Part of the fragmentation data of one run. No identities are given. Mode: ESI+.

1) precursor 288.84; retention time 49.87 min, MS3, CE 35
126.8434 [322]
141.0702 [990]
163.0286 [710]
205.0476 [427]
242.9395 [427]
245.2889 [807]
253.0170 [1000]
261.4140 [705]
271.0250 [977]

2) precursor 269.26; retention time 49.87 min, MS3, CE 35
212.1116 [626]
213.1632 [1000]
251.2023 [32]
253.0497 [124]

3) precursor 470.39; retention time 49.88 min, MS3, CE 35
163.0747 [21]
220.1141 [1000]
226.7824 [42]
234.2823 [130]
237.1099 [39]
247.2242 [24]
290.2073 [175]
291.1213 [39]
308.3683 [737]
381.0476 [27]
399.3385 [85]
447.5405 [41]
453.3059 [369]

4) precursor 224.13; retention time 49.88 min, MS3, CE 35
84.0943 [67]
107.9786 [64]
109.1537 [21]
121.3459 [84]
128.2231 [60]
135.0607 [30]
138.0757 [192]
145.7896 [30]
149.0235 [83]
149.9519 [25]
163.9245 [99]
164.7999 [51]
166.1058 [333]
168.3451 [54]
178.1084 [485]
180.1582 [74]
182.1331 [65]
196.2084 [123]
206.1009 [1000]

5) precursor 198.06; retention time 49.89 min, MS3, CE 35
81.6987 [21]
101.9315 [33]
108.9619 [92]
112.9176 [187]
113.7726 [91]
126.7959 [45]
133.9630 [27]
135.8790 [28]
140.1621 [25]
141.1123 [90]
141.7313 [22]
152.0018 [27]
154.0778 [92]
162.0213 [168]
180.0661 [1000]

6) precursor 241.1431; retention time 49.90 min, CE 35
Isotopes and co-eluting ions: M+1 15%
97.0290 [23]
126.9581 [92]
137.1107 [48]
139.0189 [41]
140.9922 [42]
144.9730 [26]
148.9369 [24]
150.9519 [37]
164.9640 [34]
167.0607 [51]
168.9341 [26]
177.1410 [49]
179.1084 [195]
185.1285 [46]
197.0178 [934]
205.0472 [359]
223.0484 [1000]

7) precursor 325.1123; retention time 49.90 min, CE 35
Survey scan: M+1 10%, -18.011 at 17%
126.9086 [27]
144.9917 [48]
162.9580 [97]
193.0016 [32]
208.7650 [24]
212.9972 [23]
223.2375 [27]
253.0639 [39]
259.2193 [24]
268.1531 [448]
269.2345 [571]
271.0858 [212]
288.1631 [117]
288.9216 [1000]
307.0897 [260]

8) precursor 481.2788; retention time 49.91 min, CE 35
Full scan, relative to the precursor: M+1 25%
140.9408 [22]
163.0371 [45]
165.1898 [32]
179.1121 [44]
197.0714 [65]
223.2390 [57]
241.1131 [1000]
302.2658 [20]
316.2945 [88]
334.0823 [88]
339.1233 [25]
361.2939 [25]
400.1044 [46]
421.3102 [36]
436.4973 [35]
445.1679 [55]
449.2354 [31]
463.3170 [183]
466.1964 [43]

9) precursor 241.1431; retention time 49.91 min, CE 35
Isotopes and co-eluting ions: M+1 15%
112.9436 [20]
127.0617 [22]
127.9770 [73]
137.9939 [38]
145.9248 [23]
150.8549 [32]
152.1081 [61]
164.1402 [29]
166.1499 [47]
166.9971 [36]
167.9223 [28]
178.1203 [39]
180.0184 [141]
182.0844 [27]
183.9670 [31]
197.1869 [192]
198.0591 [724]
206.0713 [311]
214.1709 [84]
224.0840 [1000]

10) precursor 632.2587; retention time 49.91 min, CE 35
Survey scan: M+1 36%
452.3208 [88]
470.2818 [1000]

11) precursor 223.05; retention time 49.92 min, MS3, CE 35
95.0140 [33]
121.0617 [26]
122.8917 [32]
126.9750 [191]
134.9704 [75]
137.0026 [179]
139.0838 [96]
144.9689 [21]
149.0583 [152]
159.0580 [36]
163.0889 [147]
164.9872 [380]
166.9333 [73]
177.0568 [294]
181.1401 [36]
187.1699 [54]
195.1159 [28]
205.0241 [1000]

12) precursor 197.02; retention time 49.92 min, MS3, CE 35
84.9508 [20]
112.9386 [147]
123.0503 [51]
133.0797 [157]
137.0812 [148]
141.0532 [56]
150.3947 [24]
151.0763 [86]
161.0737 [116]
179.0200 [1000]

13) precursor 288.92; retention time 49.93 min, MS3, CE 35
252.8925 [1000]
271.4495 [781]

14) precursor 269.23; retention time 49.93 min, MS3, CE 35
150.0722 [25]
196.0157 [27]
212.0447 [186]
213.0450 [1000]
253.0472 [33]

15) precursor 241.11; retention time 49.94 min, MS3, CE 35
151.1496 [323]
179.0170 [595]
182.5340 [120]
185.0087 [202]
197.1402 [1000]
204.9787 [665]
223.1748 [979]

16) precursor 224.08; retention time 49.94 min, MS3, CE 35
83.8093 [22]
123.0593 [31]
123.8005 [20]
127.0951 [65]
128.0698 [114]
137.9697 [24]
140.2251 [119]
147.3765 [39]
148.1522 [44]
150.0964 [63]
160.2049 [62]
162.0141 [66]
163.9082 [97]
165.0080 [30]
165.9805 [261]
177.2268 [67]
178.0535 [150]
180.1389 [56]
180.8540 [34]
188.3929 [68]
194.2128 [35]
196.1565 [214]
206.0884 [1000]

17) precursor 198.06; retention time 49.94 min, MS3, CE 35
85.5258 [30]
113.0471 [295]
119.9866 [49]
134.2986 [49]
136.2138 [168]
138.0127 [42]
139.2543 [56]
150.7491 [36]
152.0783 [22]
161.9657 [150]
179.9257 [1000]

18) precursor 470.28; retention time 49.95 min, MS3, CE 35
144.8296 [108]
163.0356 [190]
192.1304 [39]
220.0508 [676]
234.1794 [167]
275.3317 [57]
291.1783 [238]
308.3090 [1000]
316.3152 [45]
334.1194 [50]
382.1905 [38]
452.3608 [229]
453.2564 [238]

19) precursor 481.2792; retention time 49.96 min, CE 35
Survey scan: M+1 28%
178.9604 [53]
197.2183 [26]
205.0580 [27]
223.1486 [116]
241.0237 [1000]
316.3148 [29]
319.2845 [20]
335.3102 [28]
337.1487 [35]
431.2859 [43]
445.3017 [34]
446.4203 [35]
463.4302 [82]

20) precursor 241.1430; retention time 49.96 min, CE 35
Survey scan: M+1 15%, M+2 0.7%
127.0389 [65]
128.0295 [21]
137.0529 [23]
138.1008 [54]
166.0283 [39]
168.0636 [33]
170.1054 [43]
178.1485 [47]
179.2208 [37]
180.1102 [175]
184.2184 [24]
185.0488 [36]
186.0939 [36]
197.0743 [198]
198.0217 [916]
206.1309 [312]
224.0966 [1000]

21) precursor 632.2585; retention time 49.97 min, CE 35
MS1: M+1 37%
452.3376 [161]
470.2782 [1000]

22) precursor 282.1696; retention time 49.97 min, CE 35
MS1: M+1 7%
264.3073 [1000]
272.8732 [474]

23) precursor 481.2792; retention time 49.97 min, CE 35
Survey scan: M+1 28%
165.9944 [35]
167.1592 [36]
205.0657 [33]
206.2178 [66]
223.0572 [59]
224.2677 [66]
241.0616 [1000]
242.1654 [599]
277.9869 [39]
294.1513 [36]
298.0875 [41]
312.3447 [25]
317.2092 [130]
326.2241 [27]
328.3257 [24]
335.3723 [37]
352.3061 [29]
362.1813 [66]
377.3036 [49]
385.4226 [34]
392.1023 [28]
399.8540 [45]
422.8230 [43]
423.4734 [26]
424.2757 [127]
436.2375 [89]
438.3481 [38]
440.4465 [55]
445.7216 [50]
448.9731 [86]
452.0899 [82]
453.9803 [189]
464.2967 [398]
465.3112 [128]
467.2627 [57]
473.5479 [35]

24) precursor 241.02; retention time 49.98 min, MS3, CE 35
94.7730 [42]
97.2322 [79]
127.1539 [56]
136.9495 [60]
140.9403 [33]
151.1955 [326]
164.8753 [94]
167.1583 [51]
174.2818 [105]
179.0291 [64]
185.0664 [288]
197.2030 [1000]
205.0892 [231]
223.2202 [359]

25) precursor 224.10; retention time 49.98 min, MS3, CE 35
93.0471 [22]
97.0447 [52]
108.8715 [47]
121.8028 [40]
123.9258 [50]
125.1518 [20]
127.0986 [167]
128.0136 [216]
135.2156 [33]
136.9234 [30]
138.1423 [149]
139.8172 [27]
149.8982 [136]
159.8907 [156]
161.9881 [28]
163.1817 [117]
163.9966 [196]
166.0149 [387]
168.2177 [65]
178.1490 [332]
179.8500 [34]
181.1909 [45]
182.2675 [105]
196.3227 [125]
206.0714 [1000]

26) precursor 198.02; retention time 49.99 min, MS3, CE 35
108.1471 [48]
109.6505 [63]
113.1373 [41]
114.0352 [272]
124.1259 [78]
134.1501 [63]
142.0072 [115]
151.5436 [145]
162.2934 [38]
180.1737 [1000]

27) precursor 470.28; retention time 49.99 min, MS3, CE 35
154.7859 [49]
162.8168 [77]
172.1768 [45]
173.0036 [41]
220.0487 [815]
234.1858 [54]
237.3115 [25]
291.0237 [228]
308.2962 [1000]
333.7108 [74]
452.5133 [66]
453.3941 [207]

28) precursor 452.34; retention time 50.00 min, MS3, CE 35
129.3410 [51]
162.9972 [230]
191.1991 [76]
203.9299 [34]
215.9478 [75]
219.1138 [1000]
220.0848 [228]
233.2419 [979]
234.2275 [31]
290.3964 [580]
291.3255 [793]
397.4361 [26]

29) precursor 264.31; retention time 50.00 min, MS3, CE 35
146.0677 [1000]

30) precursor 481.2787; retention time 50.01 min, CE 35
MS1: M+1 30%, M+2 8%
161.1946 [35]
177.1368 [26]
179.1413 [41]
197.2061 [130]
223.0211 [55]
241.1370 [1000]
317.3574 [29]
334.2452 [22]
335.2423 [50]
357.2586 [24]
382.3156 [21]
394.1864 [22]
431.2475 [59]
436.3503 [60]
451.3900 [92]
463.2487 [129]
464.2627 [86]

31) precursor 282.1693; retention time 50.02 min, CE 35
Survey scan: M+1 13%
149.9604 [76]
192.0884 [754]
223.1790 [120]
227.1227 [158]
240.0804 [168]
261.1031 [967]
263.8825 [1000]

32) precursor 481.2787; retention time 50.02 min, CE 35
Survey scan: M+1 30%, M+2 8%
150.1325 [110]
160.1214 [75]
179.1552 [143]
197.1214 [75]
198.2155 [372]
206.0718 [173]
224.2834 [90]
241.2801 [326]
242.1395 [992]
277.1846 [117]
303.3133 [54]
362.0294 [399]
423.2290 [184]
446.2191 [205]
464.4564 [1000]
465.3019 [822]

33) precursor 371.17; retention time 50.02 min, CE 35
209.1661 [90]
251.1407 [27]
279.1704 [42]
295.3105 [24]
298.7288 [20]
309.3681 [98]
311.2677 [269]
323.2166 [161]
335.2620 [81]
353.2125 [1000]

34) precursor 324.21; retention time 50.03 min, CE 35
204.0912 [89]
205.1362 [23]
212.1078 [29]
268.2425 [1000]
288.2440 [27]
306.2158 [54]

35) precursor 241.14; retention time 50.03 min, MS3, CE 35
96.9453 [128]
164.9872 [46]
178.9156 [174]
183.0435 [222]
197.0784 [1000]
205.0814 [252]
223.1617 [617]

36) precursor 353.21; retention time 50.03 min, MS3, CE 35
208.8925 [88]
265.1665 [85]
289.0161 [276]
293.2360 [248]
307.2082 [209]
323.4409 [1000]

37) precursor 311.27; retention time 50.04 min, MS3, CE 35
255.4113 [538]
279.2942 [681]
294.3302 [295]
305.3326 [1000]

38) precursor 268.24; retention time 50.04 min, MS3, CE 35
183.1199 [49]
212.1106 [1000]
252.1219 [148]

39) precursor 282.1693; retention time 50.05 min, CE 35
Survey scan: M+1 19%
240.8129 [1000]

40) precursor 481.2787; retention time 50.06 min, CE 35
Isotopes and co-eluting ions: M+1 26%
177.1743 [38]
197.2091 [121]
217.0943 [39]
241.0782 [1000]
242.2834 [264]
280.9420 [32]
302.3490 [51]
312.3209 [66]
313.0670 [101]
313.7181 [182]
327.2368 [72]
334.2787 [22]
345.3674 [72]
362.3551 [49]
365.0244 [32]
392.2046 [22]
398.1777 [69]
405.4014 [54]
431.2879 [34]
435.1591 [26]
447.2777 [102]
450.8963 [42]
464.4041 [182]
465.0482 [50]

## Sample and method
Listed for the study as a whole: food metagenome, blank sample
Instrument: LTQ-FT (Thermo Fisher Scientific)
Run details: organism: food metagenome; food: Honey
Data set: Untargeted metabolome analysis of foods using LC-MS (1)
